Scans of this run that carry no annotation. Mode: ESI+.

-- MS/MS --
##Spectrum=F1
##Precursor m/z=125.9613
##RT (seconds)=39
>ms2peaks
84.9287 <1000> 101.9861 <107> 125.9607 <59>

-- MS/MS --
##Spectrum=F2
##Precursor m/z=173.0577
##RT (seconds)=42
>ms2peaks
131.9792 <1000> 173.0566 <499> 149.9914 <425>
84.9292 <240> 87.9804 <165> 155.0438 <151>
108.9583 <127> 132.9841 <114> 85.9865 <87>
112.0580 <80> 125.9567 <80> 140.9257 <80>
133.9047 <76> 138.9408 <76> 154.9414 <69>
131.9113 <67> 113.9123 <65> 149.9155 <65>
150.9931 <56> 113.9649 <51> 90.8712 <49>
154.9724 <49> 143.9695 <47> 131.8923 <45>

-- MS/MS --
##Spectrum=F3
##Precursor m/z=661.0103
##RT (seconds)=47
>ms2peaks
571.8149 <1000> 566.2625 <979> 642.4899 <917>
518.8575 <875> 115.0073 <834> 186.9049 <834>
300.8983 <813> 368.9951 <792> 566.7975 <771>
544.0705 <750> 595.0194 <750> 446.7996 <729>
615.0046 <625> 629.7070 <584> 436.4139 <563>
531.4526 <563> 644.7878 <563> 545.7256 <542>
384.7896 <500> 351.2572 <479> 522.7732 <479>
616.6301 <458> 477.9757 <417> 506.7933 <396>
589.8223 <396>

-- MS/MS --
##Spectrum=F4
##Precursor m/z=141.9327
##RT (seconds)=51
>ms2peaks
97.9393 <1000> 113.9374 <254> 80.9115 <128>
98.9443 <116> 88.9780 <109> 84.9304 <68>
122.9460 <66> 131.9532 <65> 141.9332 <63>
95.0558 <58> 118.9375 <51> 130.9368 <51>
99.9019 <49> 108.9333 <48>

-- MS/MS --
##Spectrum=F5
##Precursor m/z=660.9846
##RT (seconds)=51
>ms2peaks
622.0264 <1000> 660.9830 <942> 209.0597 <923>
575.1143 <827> 455.0696 <807> 196.8788 <750>
517.0080 <711> 162.8920 <673> 558.0104 <673>
406.7141 <654> 288.9231 <596> 472.8232 <557>
475.9821 <519> 428.7673 <481> 308.8576 <461>
483.7757 <423> 568.9780 <423> 620.9065 <327>

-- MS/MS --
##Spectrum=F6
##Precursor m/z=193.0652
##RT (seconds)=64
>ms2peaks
135.0214 <1000> 193.0629 <931> 130.9765 <832>
84.9329 <475> 167.9602 <416> 176.9916 <416>
123.9408 <386> 134.9149 <346> 83.0194 <327>
149.9884 <327> 131.9749 <317> 136.0183 <317>
152.9161 <287> 145.9459 <277> 173.0699 <267>
179.1241 <267> 144.9795 <257> 161.9846 <257>
173.9684 <248> 152.9363 <238> 126.9691 <228>
151.0139 <198>

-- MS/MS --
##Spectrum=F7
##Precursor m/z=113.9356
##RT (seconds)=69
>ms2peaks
113.9369 <1000> 100.9136 <220> 90.9182 <192>
106.9838 <62>

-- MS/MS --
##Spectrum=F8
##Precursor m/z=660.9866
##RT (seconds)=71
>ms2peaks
518.9180 <1000> 540.0015 <667> 562.7989 <650>
532.7954 <617> 310.8816 <567> 569.1965 <567>
382.8544 <550> 659.2827 <550> 336.7803 <533>
490.9146 <533> 390.7929 <516> 526.3975 <516>
553.1329 <500> 601.4661 <483> 189.0224 <467>
371.9598 <417> 560.9456 <400> 579.2870 <383>
617.0933 <383> 453.7939 <367> 609.0284 <367>
362.0222 <333> 460.9904 <333>

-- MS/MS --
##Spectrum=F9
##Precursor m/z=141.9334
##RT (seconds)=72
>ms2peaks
97.9397 <1000> 113.9367 <353> 117.9165 <151>
84.9280 <95> 127.9290 <84> 98.9421 <67>
100.9016 <64> 99.9037 <50>

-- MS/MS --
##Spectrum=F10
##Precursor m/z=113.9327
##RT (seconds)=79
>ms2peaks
113.9359 <1000> 90.9169 <159> 99.9994 <70>
83.0290 <51>

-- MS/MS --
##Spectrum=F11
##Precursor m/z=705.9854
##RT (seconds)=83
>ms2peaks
644.0123 <1000> 645.0241 <177> 602.0192 <134>
646.0277 <96> 579.1240 <82> 362.1064 <74>
519.9965 <57> 522.8964 <55> 652.3869 <55>
363.7532 <54> 450.7643 <51> 544.8600 <49>
310.8233 <47> 592.9070 <46> 289.9885 <44>
643.9510 <44> 542.9751 <41> 552.8053 <41>

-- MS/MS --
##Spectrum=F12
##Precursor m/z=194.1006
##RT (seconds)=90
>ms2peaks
194.0970 <1000> 135.0192 <605> 130.9775 <179>
152.9258 <126> 170.9518 <119> 136.0545 <96>
177.0084 <83> 137.0231 <75> 151.0296 <75>
135.0575 <68> 121.9635 <66> 153.9253 <64>
107.0218 <60> 176.9903 <58> 99.9578 <40>

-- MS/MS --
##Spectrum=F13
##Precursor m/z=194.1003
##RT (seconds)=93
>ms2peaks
194.0973 <1000> 135.0189 <286> 158.9475 <124>
160.9102 <124> 152.9245 <119> 184.0571 <111>
171.0442 <108> 136.9256 <105> 178.9439 <103>
149.0522 <84> 120.9252 <81> 171.9396 <68>
189.0233 <65> 135.0005 <59> 90.0374 <46>
146.9137 <46>

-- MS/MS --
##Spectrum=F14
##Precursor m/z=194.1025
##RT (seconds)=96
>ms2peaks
135.0196 <1000> 136.0233 <447> 176.9976 <179>
146.9478 <170> 89.0299 <166> 161.9139 <166>
129.9517 <158> 130.9752 <149> 151.9424 <149>
152.9207 <149> 102.9204 <136> 108.9536 <128>
141.9328 <123> 169.9648 <115> 128.9183 <102>
133.0551 <89> 85.0338 <85>

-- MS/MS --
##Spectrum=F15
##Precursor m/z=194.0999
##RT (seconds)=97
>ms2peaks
194.1009 <1000> 135.0199 <112> 87.0179 <69>
129.0305 <63> 172.0482 <59> 174.0349 <52>
136.0252 <48> 146.9516 <48> 95.0610 <47>
175.0732 <44> 148.9541 <42> 167.0127 <41>
176.9847 <41> 156.9965 <39> 149.0796 <38>
175.8979 <37> 169.9464 <36> 186.9902 <36>
130.9748 <33> 152.9441 <31> 142.9501 <29>
173.0385 <27>

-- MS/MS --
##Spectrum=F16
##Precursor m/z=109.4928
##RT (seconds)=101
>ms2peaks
86.9733 <1000> 77.9664 <411> 95.9819 <285>
82.9658 <143> 98.9871 <71> 96.9823 <66>
81.9689 <65> 85.9750 <58> 97.9826 <56>

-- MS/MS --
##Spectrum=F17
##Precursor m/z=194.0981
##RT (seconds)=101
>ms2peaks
194.0991 <1000> 135.0190 <343> 164.9649 <220>
136.0246 <105> 148.9726 <94> 130.9786 <92>
146.9576 <90> 184.9497 <74> 99.9604 <70>
84.9285 <56> 99.0480 <49>

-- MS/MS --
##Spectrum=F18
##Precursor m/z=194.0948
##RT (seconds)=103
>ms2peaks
194.0981 <1000> 135.0180 <579> 175.0671 <135>
110.9581 <125> 137.0030 <115> 131.9799 <110>
136.0255 <107> 109.9313 <99> 152.0134 <99>
152.9358 <99> 178.9660 <97> 108.9433 <94>
188.9517 <94> 147.9455 <89> 153.0685 <89>
109.0757 <87> 170.9394 <87> 84.9294 <84>
135.0493 <84> 130.9451 <77> 107.0574 <74>
134.9342 <71> 153.9271 <71> 96.0516 <61>
146.9543 <61> 170.9253 <61> 140.9382 <56>
148.9667 <46>

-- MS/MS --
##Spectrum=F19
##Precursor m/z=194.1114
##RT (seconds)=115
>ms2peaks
135.0194 <1000> 151.9263 <324> 164.9628 <282>
107.9367 <230> 133.0620 <230> 123.9323 <216>
192.0159 <207> 164.9017 <197> 171.9938 <164>
150.9413 <160> 98.9258 <150> 136.9296 <141>
148.9624 <136> 170.9329 <136> 134.9355 <131>
107.0231 <117> 130.9768 <99> 129.9333 <89>

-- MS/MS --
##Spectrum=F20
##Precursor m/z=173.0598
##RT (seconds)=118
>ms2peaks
131.9772 <1000> 149.9927 <616> 173.0597 <571>
84.9287 <159> 131.9065 <119> 167.9358 <111>
121.9947 <87> 130.9390 <76> 80.9152 <71>
135.9722 <71> 100.9319 <67> 151.0029 <67>
90.8743 <63> 130.9119 <57> 128.9271 <54>
127.9572 <46> 83.0535 <44>

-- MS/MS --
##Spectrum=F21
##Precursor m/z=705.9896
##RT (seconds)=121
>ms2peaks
644.0176 <1000> 645.0058 <247> 458.2641 <119>
84.0488 <117> 483.3226 <108> 704.0382 <108>
356.7927 <103> 227.9381 <94> 446.9304 <94>
304.3697 <92> 647.7976 <92> 268.9753 <89>
432.7240 <89> 343.7833 <86> 603.0215 <86>
635.2751 <86> 164.9396 <83> 646.0193 <83>
216.8622 <81> 455.9758 <81> 582.0345 <81>
544.9738 <78> 589.2563 <78> 685.9916 <75>
328.8476 <72> 564.8431 <72> 82.9894 <64>
602.0250 <61>

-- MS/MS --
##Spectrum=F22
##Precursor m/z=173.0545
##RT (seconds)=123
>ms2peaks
131.9786 <1000> 149.9902 <423> 125.9600 <120>
87.9859 <109> 84.9277 <106> 143.9742 <76>
110.0674 <70> 131.9299 <69> 149.9220 <69>
131.9018 <65> 130.0149 <62> 130.9062 <51>
154.9190 <51> 104.9824 <48>

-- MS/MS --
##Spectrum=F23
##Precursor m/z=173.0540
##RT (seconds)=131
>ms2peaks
131.9791 <1000> 173.0572 <758> 149.9892 <420>
84.9268 <320> 131.9033 <167> 121.9930 <115>
125.9631 <89> 97.9560 <71> 103.9847 <69>
151.9962 <67> 87.9853 <65> 149.9214 <65>
150.0169 <65> 137.9418 <59> 129.0131 <56>
114.9118 <50> 130.9601 <48>

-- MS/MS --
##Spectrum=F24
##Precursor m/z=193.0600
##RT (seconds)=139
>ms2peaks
135.0179 <1000> 170.9443 <650> 131.9762 <592>
149.9568 <524> 152.9981 <524> 142.0195 <447>
143.9267 <417> 98.9759 <379> 158.9707 <379>
99.9570 <359> 169.9446 <350> 164.9979 <330>
173.9709 <330> 150.9545 <320> 155.9897 <320>
107.0231 <311> 148.9687 <311> 152.0240 <311>
186.9633 <281> 136.9054 <262>

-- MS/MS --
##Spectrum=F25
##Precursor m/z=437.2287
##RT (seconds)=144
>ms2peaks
437.2325 <1000> 300.8224 <119> 377.3783 <119>
411.1359 <111> 194.9443 <98> 397.8636 <96>
299.9109 <92> 313.8045 <81> 232.9005 <77>
310.1465 <77> 368.8961 <77> 376.3556 <77>
377.0101 <75> 377.1882 <75> 377.8892 <75>
171.0052 <73> 264.8876 <73> 412.3639 <68>
218.9058 <66> 268.8632 <66> 85.0693 <64>
354.8951 <64> 365.8687 <64> 371.8232 <62>
276.8742 <60> 368.7949 <60> 397.0626 <60>
284.7647 <58>

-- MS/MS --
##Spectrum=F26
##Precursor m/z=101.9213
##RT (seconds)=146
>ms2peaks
87.9928 <1000> 78.9856 <406> 101.9213 <197>
98.0057 <120> 84.9288 <42>

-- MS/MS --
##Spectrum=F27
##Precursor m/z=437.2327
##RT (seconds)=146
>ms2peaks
437.2321 <1000> 249.8752 <116> 398.0016 <116>
261.0346 <109> 325.2197 <98> 388.9165 <93>
267.8568 <91> 282.8681 <84> 234.8504 <82>
82.9493 <80> 230.9721 <80> 333.9592 <73>
370.2191 <71> 372.8597 <71> 284.9125 <69>
290.9979 <69> 322.8284 <69> 219.8591 <67>
234.9468 <67> 333.8467 <67> 376.7950 <64>
254.9292 <62> 368.8594 <62> 417.2350 <62>
84.0130 <60> 184.9698 <58> 314.7996 <58>
176.9166 <53>

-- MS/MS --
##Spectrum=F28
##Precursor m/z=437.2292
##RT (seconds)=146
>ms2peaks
437.2319 <1000> 366.8677 <112> 276.8762 <107>
198.8817 <103> 337.0429 <103> 214.9937 <98>
353.8454 <98> 340.9215 <96> 413.4652 <91>
320.8820 <89> 335.8312 <86> 365.4474 <86>
286.8611 <84> 127.0841 <79> 285.0127 <79>
310.8499 <79> 345.9149 <79> 389.0001 <79>
399.8961 <79> 391.8102 <75> 352.9277 <72>
131.9775 <70> 207.0773 <70> 313.0458 <70>
158.0069 <68> 397.0630 <68> 412.9869 <68>
262.9071 <63>

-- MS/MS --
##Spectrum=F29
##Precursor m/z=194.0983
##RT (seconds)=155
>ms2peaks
194.0985 <1000> 135.0206 <388> 130.9757 <121>
159.0266 <119> 154.0530 <97> 152.9435 <93>
160.9748 <91> 151.9285 <89> 164.9628 <77>
90.9453 <75> 169.9347 <73> 169.9599 <73>
174.9607 <71> 151.0926 <69> 182.9632 <69>
89.0285 <67> 147.0471 <67> 154.9160 <65>
163.0478 <65> 170.9335 <63> 168.9823 <61>
123.0880 <59> 138.1048 <57> 136.1009 <42>
176.0091 <40>

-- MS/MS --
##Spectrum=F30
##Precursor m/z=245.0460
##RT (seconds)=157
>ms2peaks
124.0622 <1000> 179.1588 <797> 217.0218 <797>
84.9278 <695> 218.9438 <695> 231.9290 <661>
190.1149 <644> 215.0439 <644> 184.8616 <627>
140.8958 <576> 157.0291 <576> 159.9243 <525>
203.0026 <525> 119.9268 <508> 185.0145 <508>
232.8952 <508> 199.8809 <492> 219.0031 <492>
219.9975 <492> 222.9593 <492> 224.8686 <492>
137.0700 <407> 242.9093 <271>

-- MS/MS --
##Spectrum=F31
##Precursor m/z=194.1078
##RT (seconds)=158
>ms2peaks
135.0190 <1000> 99.9570 <371> 164.9638 <338>
161.9989 <225> 107.0201 <216> 172.9380 <216>
184.8539 <216> 126.9502 <207> 156.8641 <192>
155.9485 <174> 165.0034 <174> 166.9877 <174>
89.0286 <160> 151.9143 <146> 154.9306 <141>
125.9575 <136> 98.9483 <131> 148.9929 <131>
91.0244 <127> 166.9692 <127> 112.9641 <89>
130.9765 <80> 170.9551 <75>

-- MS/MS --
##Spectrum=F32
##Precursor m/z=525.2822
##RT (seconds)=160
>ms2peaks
525.2875 <1000> 471.2839 <146> 478.8480 <110>
450.9097 <106> 357.9515 <104> 269.1148 <102>
366.9711 <96> 379.0149 <94> 352.8250 <85>
277.0565 <83> 433.8038 <81> 480.3936 <81>
449.4861 <79> 505.0114 <79> 408.4103 <75>
465.1064 <75> 181.0606 <67> 270.8557 <67>
318.8646 <67> 328.7879 <67> 455.9575 <67>
487.0715 <67> 497.9643 <67> 132.8847 <65>
175.0542 <65> 186.9037 <65> 229.0079 <65>
302.8511 <65>

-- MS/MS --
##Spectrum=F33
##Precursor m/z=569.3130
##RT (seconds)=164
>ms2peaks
569.3118 <1000> 462.4802 <68> 283.9665 <64>
438.2247 <62> 496.1608 <57> 262.8456 <53>
176.0253 <52> 240.8630 <52> 508.7800 <50>
332.8536 <49> 465.1516 <48> 403.9622 <45>
148.9166 <44> 369.1867 <44> 420.8798 <44>
121.0148 <43> 197.9514 <43> 417.9004 <43>
337.1944 <42> 294.8506 <40> 511.9274 <40>
328.8811 <38> 481.6580 <38> 567.2581 <38>
490.8951 <35> 356.8912 <34> 360.9105 <34>
342.9265 <33>

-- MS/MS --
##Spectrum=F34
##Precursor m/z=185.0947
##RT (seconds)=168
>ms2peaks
185.0968 <1000> 84.9301 <287> 144.9709 <194>
101.9215 <183> 181.9310 <183> 161.9515 <178>
127.0677 <172> 118.9158 <126> 156.1219 <120>
163.9182 <107> 138.9384 <101> 165.9706 <85>
156.9386 <82> 160.9948 <82> 143.9714 <57>
166.9597 <55>

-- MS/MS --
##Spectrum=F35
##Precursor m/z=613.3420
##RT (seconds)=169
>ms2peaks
613.3385 <1000> 298.8695 <110> 489.9844 <100>
353.7271 <98> 500.8663 <89> 549.4872 <87>
482.4177 <81> 507.3439 <81> 610.3521 <81>
186.8968 <79> 430.7784 <79> 150.9790 <77>
602.8674 <77> 286.9648 <75> 565.3513 <75>
457.4024 <73> 537.8445 <73> 594.9806 <73>
322.7787 <71> 250.9327 <69> 399.0895 <69>
486.3761 <67> 515.4379 <67> 434.9008 <61>
537.0297 <59> 539.9825 <59> 541.8217 <59>
555.1099 <59>

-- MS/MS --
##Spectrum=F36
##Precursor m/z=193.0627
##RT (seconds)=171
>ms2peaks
135.0196 <1000> 193.0653 <967> 164.9634 <603>
190.9502 <358> 144.9619 <351> 169.0483 <338>
170.9465 <324> 109.9366 <305> 168.9053 <292>
118.8872 <278> 99.9596 <265> 148.9892 <265>
170.0032 <265> 124.0606 <258> 150.9797 <258>
130.9777 <238> 150.9123 <199> 117.9715 <192>
97.9619 <185> 146.9518 <185> 156.9006 <185>
125.9326 <132> 169.9267 <126> 188.8984 <106>

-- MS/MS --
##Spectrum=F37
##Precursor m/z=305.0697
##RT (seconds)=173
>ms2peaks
305.0703 <1000> 258.0030 <160> 236.9822 <156>
195.9030 <144> 130.9773 <141> 275.0682 <135>
247.0657 <129> 168.9200 <120> 237.9556 <114>
250.9559 <114> 154.0624 <104> 182.9749 <101>
221.9451 <101> 248.8906 <101> 269.2056 <101>
146.9075 <98> 204.8683 <92> 204.9746 <92>
227.0481 <92> 238.9879 <92> 262.0812 <92>
205.9808 <89> 239.0212 <86> 287.9158 <86>
300.0020 <86> 211.0483 <83> 196.1360 <80>
200.9441 <80>

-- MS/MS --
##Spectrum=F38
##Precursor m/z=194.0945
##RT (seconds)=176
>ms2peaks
194.0985 <1000> 135.0198 <210> 99.9597 <104>
154.9443 <91> 181.0134 <89> 113.9135 <83>
146.9165 <79> 101.0312 <74> 161.0336 <72>
108.9382 <71> 158.9798 <69> 181.9970 <61>
76.9371 <57> 176.9658 <54> 80.9626 <51>
93.9995 <47> 84.9279 <45> 137.0109 <40>
107.0245 <34> 171.9343 <34>

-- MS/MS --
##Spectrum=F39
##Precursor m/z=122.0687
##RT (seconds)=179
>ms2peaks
122.0697 <1000> 113.9352 <679> 105.0418 <218>
103.9795 <167> 117.9579 <96> 90.9178 <89>
99.9152 <89> 112.9403 <89> 79.9495 <86>
92.0197 <84> 98.9186 <77> 106.9313 <77>
116.9481 <77> 100.9160 <69>

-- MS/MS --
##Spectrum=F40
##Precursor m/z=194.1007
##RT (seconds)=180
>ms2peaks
194.0981 <1000> 135.0195 <360> 162.9849 <137>
98.9569 <135> 171.9598 <112> 138.9284 <107>
120.9522 <100> 164.8954 <95> 82.9497 <93>
174.0518 <90> 176.0515 <90> 119.0575 <88>
141.9368 <85> 152.9956 <85> 167.9259 <83>
168.9912 <83> 172.9606 <80> 89.0276 <78>
144.9833 <60> 151.9268 <40>

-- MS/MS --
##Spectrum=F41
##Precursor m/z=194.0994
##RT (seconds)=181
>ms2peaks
194.0989 <1000> 135.0187 <356> 134.9207 <101>
153.9773 <101> 152.9261 <96> 172.9796 <96>
81.0386 <86> 106.0510 <82> 100.9420 <79>
169.9631 <79> 107.0242 <73> 166.9985 <71>
107.9297 <69> 176.9844 <69> 81.9668 <58>
99.9583 <51>

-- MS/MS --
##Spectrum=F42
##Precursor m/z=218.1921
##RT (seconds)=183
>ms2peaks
218.1947 <1000> 176.9905 <431> 148.9895 <286>
130.9762 <197> 88.9230 <179> 172.9384 <135>
194.9366 <129> 126.9702 <126> 87.0124 <117>
157.0177 <114> 215.0032 <111> 134.8583 <105>
111.0143 <92> 194.8898 <92> 194.9991 <92>
140.0609 <89> 170.9628 <80> 201.0274 <71>
165.0099 <52>

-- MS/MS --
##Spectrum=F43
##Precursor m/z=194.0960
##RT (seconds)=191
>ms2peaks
194.0979 <1000> 135.0191 <235> 152.9382 <123>
130.9729 <90> 185.0295 <84> 84.9277 <77>
166.1076 <74> 152.9733 <67> 150.9926 <66>
182.9352 <64> 156.0405 <62> 121.0693 <61>
182.1012 <61> 175.0136 <59> 133.0645 <57>
175.1881 <57> 107.9275 <56> 152.1875 <56>
170.9529 <56> 136.9013 <54> 142.9273 <49>
185.1105 <49> 189.9593 <48> 151.0750 <46>
109.8949 <43> 114.9408 <43> 166.0071 <41>
148.9886 <39>

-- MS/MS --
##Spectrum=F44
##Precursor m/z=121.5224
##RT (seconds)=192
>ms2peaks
80.9082 <1000> 106.9906 <975> 105.0442 <750>
103.9819 <575> 113.9336 <438> 93.0150 <425>
103.9250 <400> 83.9545 <325>

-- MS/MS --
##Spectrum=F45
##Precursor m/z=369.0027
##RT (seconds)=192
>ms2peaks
348.9954 <1000> 207.0046 <907> 123.0151 <813>
367.2037 <813> 181.0738 <720> 313.8858 <626>
338.8911 <626> 362.9453 <613> 176.0160 <600>
330.9199 <600> 113.0310 <586> 157.0087 <560>
189.0302 <560> 129.0255 <547> 227.9559 <547>
257.0326 <547> 144.9170 <533> 175.9437 <533>
340.9665 <533> 93.0384 <520> 161.0709 <520>
303.8065 <520> 325.0880 <520> 156.9832 <493>
107.0202 <480> 157.0556 <467> 167.9204 <467>
228.9597 <467>

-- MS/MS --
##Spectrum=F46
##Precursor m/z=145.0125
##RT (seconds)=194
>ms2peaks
121.9933 <1000> 103.9795 <692> 145.0105 <411>
84.9302 <212> 121.9439 <118> 127.9472 <98>
118.0427 <83> 105.9747 <78> 127.0171 <76>
131.9344 <74> 123.9873 <58> 97.9618 <54>
136.9280 <51> 115.9753 <42>

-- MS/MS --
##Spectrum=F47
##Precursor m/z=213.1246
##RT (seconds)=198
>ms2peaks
213.1256 <1000> 125.9620 <564> 84.9300 <275>
131.9072 <209> 111.0101 <196> 130.9053 <176>
143.9751 <109> 131.9656 <103> 207.0378 <91>
108.9945 <85> 195.1109 <85> 172.9300 <83>
126.9647 <81> 166.8831 <81> 130.9440 <78>
142.0518 <76> 117.9578 <74> 170.0977 <74>
179.0862 <74> 201.0437 <74> 124.0623 <70>
131.0036 <70> 172.0461 <70> 88.9223 <68>
142.9781 <68> 98.9458 <66> 122.9779 <66>
145.0178 <66>

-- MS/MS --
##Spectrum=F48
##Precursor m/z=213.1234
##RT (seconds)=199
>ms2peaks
213.1245 <1000> 125.9618 <688> 84.9286 <225>
143.9725 <138> 146.0218 <97> 127.0049 <92>
115.0525 <86> 133.9380 <82> 195.1135 <77>
111.0098 <72> 129.0207 <69> 211.0212 <68>
112.9929 <62> 130.0240 <59> 144.0647 <59>
151.0938 <56> 140.9120 <55> 179.0788 <52>
192.8607 <52> 152.9619 <51> 113.0326 <46>
148.9498 <46> 153.0039 <46> 196.1188 <45>
83.0531 <44> 147.9713 <42> 168.9981 <42>
149.9167 <39>

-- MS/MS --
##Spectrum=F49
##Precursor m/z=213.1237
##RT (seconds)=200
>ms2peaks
213.1241 <1000> 125.9603 <345> 84.9323 <234>
195.1163 <105> 131.9064 <103> 210.9687 <99>
172.9354 <84> 130.9059 <82> 128.9607 <80>
168.0553 <80> 143.9707 <74> 143.9585 <72>
171.9201 <72> 102.9399 <70> 112.9916 <70>
196.0886 <70> 111.0111 <69> 99.9670 <67>
112.0108 <67> 128.0080 <67> 158.9091 <67>
128.0375 <63> 129.0201 <57> 167.0405 <55>
196.1126 <53> 101.0315 <50> 205.0246 <46>
135.0544 <44>

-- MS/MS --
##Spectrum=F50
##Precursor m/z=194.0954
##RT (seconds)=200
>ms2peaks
135.0189 <1000> 130.9765 <563> 125.0037 <203>
176.9914 <194> 110.0116 <189> 170.0901 <189>
155.0219 <176> 155.9524 <176> 171.0102 <176>
177.9438 <171> 136.0228 <167> 148.9921 <167>
121.0396 <153> 161.9958 <149> 152.9298 <140>
153.9224 <140> 125.9396 <126> 190.9716 <95>

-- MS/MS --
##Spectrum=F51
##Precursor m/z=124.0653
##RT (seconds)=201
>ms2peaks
124.0618 <1000> 84.9289 <325> 113.9357 <117>
83.0311 <112> 100.9245 <112> 109.9137 <52>

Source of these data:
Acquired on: maXis
This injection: run type: blank
Title: 20200205 FecalKit LCMS Evaluation
